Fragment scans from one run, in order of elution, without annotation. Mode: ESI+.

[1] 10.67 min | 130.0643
(84.103, 100)
(86.044, 20)
(87.000, 32)
(98.137, 9)
(102.125, 33)
(113.119, 11)

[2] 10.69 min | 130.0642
(60.091, 4)
(70.093, 7)
(84.075, 100)
(85.049, 9)
(86.121, 14)
(86.985, 65)
(88.109, 20)
(91.082, 4)
(99.058, 15)
(100.089, 7)
(102.088, 46)
(112.081, 20)
(113.092, 10)

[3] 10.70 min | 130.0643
(84.118, 100)
(85.102, 13)
(86.064, 12)
(86.964, 35)
(91.066, 6)
(102.099, 40)
(112.041, 15)
(113.071, 13)

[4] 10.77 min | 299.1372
(212.172, 7)
(226.194, 12)
(238.232, 8)
(239.199, 16)
(240.209, 21)
(254.241, 17)
(255.243, 15)
(256.215, 6)
(257.206, 15)
(271.240, 100)
(272.224, 9)
(281.245, 11)
(282.191, 15)
(284.209, 29)

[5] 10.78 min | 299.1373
(212.189, 9)
(226.204, 14)
(238.249, 7)
(239.159, 18)
(240.194, 21)
(254.223, 15)
(255.248, 17)
(256.212, 8)
(257.208, 14)
(271.247, 100)
(272.242, 8)
(281.234, 11)
(282.237, 15)
(284.214, 26)

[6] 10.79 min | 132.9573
(86.082, 5)
(88.036, 6)
(88.937, 100)
(91.118, 6)
(101.034, 81)
(105.084, 93)

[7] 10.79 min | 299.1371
(212.140, 8)
(225.176, 8)
(226.184, 14)
(238.181, 7)
(239.185, 19)
(240.194, 23)
(254.187, 16)
(255.209, 19)
(257.220, 18)
(271.212, 100)
(272.221, 10)
(281.272, 12)
(282.187, 15)
(284.178, 25)

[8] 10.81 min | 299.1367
(212.114, 7)
(226.167, 14)
(238.165, 7)
(239.149, 19)
(240.143, 22)
(254.208, 14)
(255.189, 18)
(256.201, 8)
(257.188, 19)
(271.197, 100)
(272.196, 11)
(281.224, 11)
(282.173, 15)
(284.177, 30)

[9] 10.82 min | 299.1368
(212.163, 8)
(225.152, 7)
(226.159, 14)
(239.170, 19)
(240.175, 26)
(254.213, 16)
(255.226, 20)
(256.207, 8)
(257.201, 20)
(271.253, 100)
(272.212, 12)
(281.226, 11)
(282.196, 17)
(284.185, 26)

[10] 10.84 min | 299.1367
(212.174, 8)
(226.196, 15)
(238.208, 8)
(239.166, 20)
(240.194, 22)
(254.225, 17)
(255.276, 18)
(256.244, 8)
(257.242, 19)
(271.262, 100)
(272.265, 12)
(281.259, 13)
(282.201, 15)
(284.226, 27)

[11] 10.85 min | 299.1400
(212.140, 7)
(226.155, 13)
(227.140, 6)
(239.176, 20)
(240.174, 24)
(254.192, 16)
(255.230, 17)
(256.183, 9)
(257.196, 18)
(271.212, 100)
(272.188, 14)
(281.229, 12)
(282.193, 17)
(284.187, 28)

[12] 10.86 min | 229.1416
(111.152, 7)
(129.101, 35)
(141.089, 4)
(147.082, 39)
(169.166, 4)
(183.221, 7)
(185.158, 4)
(187.166, 7)
(193.085, 9)
(197.104, 14)
(201.111, 8)
(211.147, 100)

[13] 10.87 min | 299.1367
(212.214, 8)
(225.183, 8)
(226.187, 12)
(238.222, 7)
(239.202, 19)
(240.214, 20)
(254.248, 17)
(255.271, 18)
(257.245, 17)
(271.255, 100)
(272.263, 13)
(281.284, 11)
(282.225, 16)
(284.230, 27)

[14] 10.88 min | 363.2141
(121.076, 10)
(241.181, 7)
(249.242, 8)
(251.226, 7)
(267.226, 29)
(269.254, 15)
(279.214, 8)
(281.231, 15)
(291.237, 15)
(297.300, 22)
(309.270, 60)
(315.269, 8)
(327.287, 100)
(345.269, 58)

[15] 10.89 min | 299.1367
(212.162, 8)
(225.190, 7)
(226.142, 13)
(239.174, 20)
(240.183, 21)
(254.179, 15)
(255.239, 17)
(256.214, 8)
(257.203, 16)
(271.226, 100)
(272.203, 12)
(281.270, 13)
(282.193, 18)
(284.201, 27)

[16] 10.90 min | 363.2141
(121.125, 10)
(241.248, 9)
(249.229, 7)
(251.239, 9)
(267.270, 29)
(269.279, 16)
(279.252, 8)
(281.269, 17)
(291.289, 16)
(297.290, 23)
(309.310, 60)
(315.295, 8)
(327.299, 100)
(345.296, 54)

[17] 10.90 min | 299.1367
(225.160, 7)
(226.162, 12)
(238.165, 8)
(239.186, 18)
(240.205, 22)
(254.189, 16)
(255.219, 17)
(256.208, 8)
(257.208, 19)
(271.245, 100)
(272.241, 13)
(281.251, 12)
(282.208, 15)
(284.195, 25)

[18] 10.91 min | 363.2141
(121.107, 12)
(241.224, 9)
(249.209, 11)
(251.232, 8)
(267.266, 31)
(269.290, 15)
(279.208, 8)
(281.287, 17)
(291.281, 19)
(297.281, 21)
(309.299, 64)
(315.319, 8)
(327.297, 100)
(345.323, 58)

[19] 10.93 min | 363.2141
(121.101, 12)
(241.187, 8)
(249.263, 7)
(251.229, 8)
(267.254, 32)
(269.270, 16)
(281.214, 15)
(291.239, 16)
(297.283, 21)
(309.285, 64)
(315.269, 7)
(327.294, 100)
(345.267, 63)
(363.216, 10)

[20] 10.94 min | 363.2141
(121.117, 12)
(241.221, 8)
(249.223, 9)
(251.252, 7)
(267.259, 31)
(269.268, 15)
(279.236, 8)
(281.256, 16)
(291.258, 15)
(297.283, 22)
(309.308, 62)
(315.315, 8)
(327.325, 100)
(345.322, 60)

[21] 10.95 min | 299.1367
(212.176, 7)
(225.179, 7)
(226.179, 12)
(239.210, 16)
(240.215, 22)
(254.239, 16)
(255.248, 17)
(256.247, 8)
(257.234, 17)
(271.231, 100)
(272.259, 10)
(281.258, 16)
(282.236, 15)
(284.227, 27)

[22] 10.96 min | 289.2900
(88.116, 27)
(106.124, 100)
(107.120, 8)
(270.331, 19)

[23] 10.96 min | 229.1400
(111.114, 7)
(129.096, 35)
(147.059, 38)
(187.170, 5)
(193.100, 12)
(197.190, 7)
(201.142, 9)
(211.127, 100)
(212.268, 8)

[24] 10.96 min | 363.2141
(121.118, 13)
(249.253, 9)
(251.245, 8)
(267.274, 30)
(269.261, 15)
(279.276, 8)
(281.293, 13)
(285.295, 7)
(291.285, 18)
(297.275, 21)
(309.293, 59)
(327.336, 100)
(345.328, 65)
(363.215, 10)

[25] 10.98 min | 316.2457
(155.156, 19)
(257.260, 100)
(271.182, 6)
(298.262, 10)

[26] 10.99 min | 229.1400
(111.058, 8)
(129.142, 34)
(147.096, 41)
(169.159, 4)
(187.193, 4)
(193.172, 10)
(194.173, 5)
(197.185, 8)
(199.101, 4)
(201.211, 8)
(211.165, 100)
(212.240, 10)

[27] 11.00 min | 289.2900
(88.107, 100)
(89.092, 8)
(107.100, 29)
(245.288, 5)

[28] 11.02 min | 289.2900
(88.124, 38)
(102.120, 16)
(106.133, 100)
(107.103, 7)

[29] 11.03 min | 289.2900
(191.153, 30)
(209.184, 42)
(213.088, 81)
(214.031, 56)
(219.185, 49)
(225.279, 28)
(227.251, 98)
(229.209, 29)
(243.281, 67)
(252.310, 77)
(257.133, 47)
(263.030, 29)
(266.776, 58)
(272.158, 100)

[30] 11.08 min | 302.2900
(103.121, 10)
(104.102, 23)
(131.136, 18)
(132.111, 66)
(150.140, 6)
(158.170, 10)
(173.141, 12)
(176.221, 8)
(183.166, 22)
(201.181, 98)
(202.165, 44)
(207.257, 6)
(246.269, 18)
(285.265, 100)

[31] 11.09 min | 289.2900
(89.126, 30)
(107.140, 100)

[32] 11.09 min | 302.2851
(103.123, 10)
(104.097, 26)
(131.122, 21)
(132.106, 80)
(150.153, 8)
(158.153, 12)
(173.138, 12)
(176.165, 9)
(183.179, 21)
(201.173, 100)
(202.183, 36)
(228.274, 10)
(246.307, 16)
(285.298, 91)

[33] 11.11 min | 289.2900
(88.140, 21)
(102.183, 11)
(106.145, 50)
(244.361, 7)
(270.376, 100)
(271.354, 15)

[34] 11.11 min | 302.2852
(103.128, 9)
(104.106, 32)
(131.118, 21)
(132.114, 90)
(158.149, 13)
(173.131, 14)
(176.175, 10)
(183.166, 20)
(201.169, 100)
(202.150, 39)
(228.274, 10)
(246.262, 17)
(284.350, 15)
(285.293, 76)

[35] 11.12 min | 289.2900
(88.111, 38)
(89.108, 5)
(106.111, 100)
(107.112, 11)

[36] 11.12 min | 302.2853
(103.109, 12)
(104.078, 32)
(131.096, 22)
(132.087, 89)
(158.134, 16)
(173.140, 13)
(176.134, 8)
(183.166, 23)
(201.177, 100)
(202.142, 41)
(228.251, 10)
(246.301, 19)
(284.327, 15)
(285.268, 78)

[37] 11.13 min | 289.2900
(88.124, 100)
(107.143, 27)
(226.287, 6)

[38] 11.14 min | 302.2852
(103.103, 11)
(104.077, 27)
(131.128, 21)
(132.106, 89)
(158.141, 13)
(173.123, 15)
(176.155, 10)
(183.137, 21)
(201.143, 100)
(202.141, 44)
(228.261, 8)
(246.251, 18)
(284.331, 18)
(285.235, 71)

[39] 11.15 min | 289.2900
(106.130, 100)
(107.118, 7)

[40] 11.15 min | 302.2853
(103.134, 10)
(104.103, 28)
(131.167, 20)
(132.135, 88)
(150.173, 8)
(155.139, 5)
(158.191, 14)
(173.198, 13)
(176.182, 8)
(183.189, 22)
(201.190, 100)
(202.177, 45)
(258.274, 5)
(285.295, 67)

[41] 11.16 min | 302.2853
(104.063, 28)
(131.122, 20)
(132.108, 82)
(150.108, 8)
(158.139, 11)
(173.122, 13)
(176.161, 9)
(183.166, 25)
(201.149, 100)
(202.145, 48)
(228.202, 9)
(246.271, 17)
(284.342, 15)
(285.261, 62)

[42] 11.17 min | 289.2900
(106.143, 100)
(107.135, 7)

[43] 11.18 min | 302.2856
(103.130, 11)
(104.109, 28)
(131.123, 21)
(132.115, 81)
(150.117, 7)
(158.155, 12)
(173.145, 12)
(176.157, 10)
(183.170, 22)
(201.154, 100)
(202.158, 43)
(228.242, 9)
(246.284, 15)
(285.254, 51)

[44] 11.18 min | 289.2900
(88.107, 20)
(106.134, 50)
(107.113, 4)
(244.293, 7)
(270.337, 100)
(271.337, 24)

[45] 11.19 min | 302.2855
(103.110, 11)
(104.094, 27)
(131.133, 22)
(132.146, 86)
(150.139, 8)
(158.157, 12)
(173.150, 13)
(176.160, 9)
(183.156, 23)
(201.176, 100)
(202.158, 42)
(228.246, 9)
(246.297, 15)
(285.299, 49)

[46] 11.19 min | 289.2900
(107.105, 100)
(118.101, 5)
(159.188, 7)
(202.241, 5)
(226.280, 51)
(257.135, 8)
(259.167, 4)
(261.289, 5)

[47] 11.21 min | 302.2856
(103.109, 11)
(104.101, 27)
(131.099, 18)
(132.134, 87)
(150.135, 7)
(158.156, 13)
(173.149, 12)
(176.166, 8)
(183.149, 20)
(201.171, 100)
(202.174, 45)
(220.271, 5)
(284.281, 8)
(285.262, 45)

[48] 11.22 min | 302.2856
(103.131, 10)
(104.117, 27)
(131.131, 19)
(132.121, 82)
(150.152, 7)
(155.174, 5)
(158.191, 12)
(173.176, 12)
(176.163, 8)
(183.190, 21)
(201.177, 100)
(202.191, 42)
(228.285, 9)
(285.291, 38)

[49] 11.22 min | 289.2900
(88.121, 50)
(102.134, 28)
(106.135, 100)
(107.128, 6)
(271.334, 35)

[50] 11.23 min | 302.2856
(131.176, 20)
(132.157, 85)
(150.148, 7)
(155.168, 6)
(176.171, 11)
(183.203, 20)
(201.213, 100)
(202.182, 40)
(228.267, 10)
(246.278, 16)
(285.313, 35)

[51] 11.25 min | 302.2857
(103.109, 10)
(104.109, 31)
(131.142, 23)
(132.144, 87)
(150.128, 8)
(158.195, 13)
(173.137, 13)
(176.142, 9)
(183.159, 24)
(201.153, 100)
(202.176, 47)
(228.273, 9)
(246.302, 19)
(285.264, 35)

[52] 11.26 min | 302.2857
(103.088, 12)
(104.106, 31)
(131.116, 23)
(132.095, 86)
(150.128, 8)
(158.138, 13)
(173.118, 14)
(176.144, 9)
(183.128, 22)
(201.181, 100)
(202.139, 43)
(228.235, 9)
(246.282, 18)
(285.249, 26)

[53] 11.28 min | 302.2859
(103.084, 12)
(104.117, 29)
(131.126, 24)
(132.104, 84)
(150.080, 7)
(158.114, 13)
(173.112, 13)
(176.141, 9)
(183.139, 22)
(201.153, 100)
(202.156, 41)
(228.217, 8)
(246.251, 15)
(285.228, 22)

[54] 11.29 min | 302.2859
(103.104, 12)
(104.107, 33)
(131.135, 25)
(132.126, 94)
(150.100, 8)
(158.128, 14)
(173.143, 12)
(176.154, 10)
(183.173, 20)
(201.171, 100)
(202.148, 44)
(228.256, 9)
(246.292, 16)
(285.294, 19)

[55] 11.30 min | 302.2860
(103.097, 15)
(104.065, 34)
(131.102, 25)
(132.082, 100)
(158.125, 16)
(173.143, 14)
(176.143, 12)
(183.138, 22)
(201.132, 95)
(202.117, 45)
(228.226, 9)
(246.241, 16)
(284.354, 10)
(285.222, 17)

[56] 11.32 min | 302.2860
(103.085, 14)
(104.108, 34)
(131.119, 24)
(132.104, 100)
(158.135, 15)
(173.144, 11)
(176.115, 11)
(183.137, 21)
(201.145, 93)
(202.123, 41)
(228.228, 8)
(246.297, 16)
(284.338, 10)
(285.243, 11)

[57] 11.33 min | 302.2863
(103.108, 13)
(104.095, 35)
(131.124, 26)
(132.106, 100)
(150.106, 8)
(158.137, 18)
(173.124, 10)
(176.126, 11)
(183.163, 17)
(201.131, 80)
(202.126, 38)
(228.220, 8)
(246.271, 13)
(285.299, 7)

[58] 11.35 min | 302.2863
(103.134, 15)
(104.110, 35)
(131.144, 27)
(132.102, 100)
(150.130, 9)
(155.181, 5)
(158.162, 15)
(173.177, 10)
(176.168, 14)
(183.191, 16)
(201.169, 76)
(202.166, 35)
(220.223, 4)
(246.295, 14)

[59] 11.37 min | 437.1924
(303.198, 100)
(377.238, 5)
(405.233, 5)
(407.277, 10)
(419.279, 9)

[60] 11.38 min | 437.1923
(303.240, 100)
(304.278, 5)
(377.258, 5)
(405.084, 6)
(407.255, 10)
(419.316, 10)

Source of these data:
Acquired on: LTQ Orbitrap Velos (Thermo Scientific)
This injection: run type: pooled QC
Data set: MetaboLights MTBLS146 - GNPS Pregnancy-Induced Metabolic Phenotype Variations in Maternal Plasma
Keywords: Homo sapiens
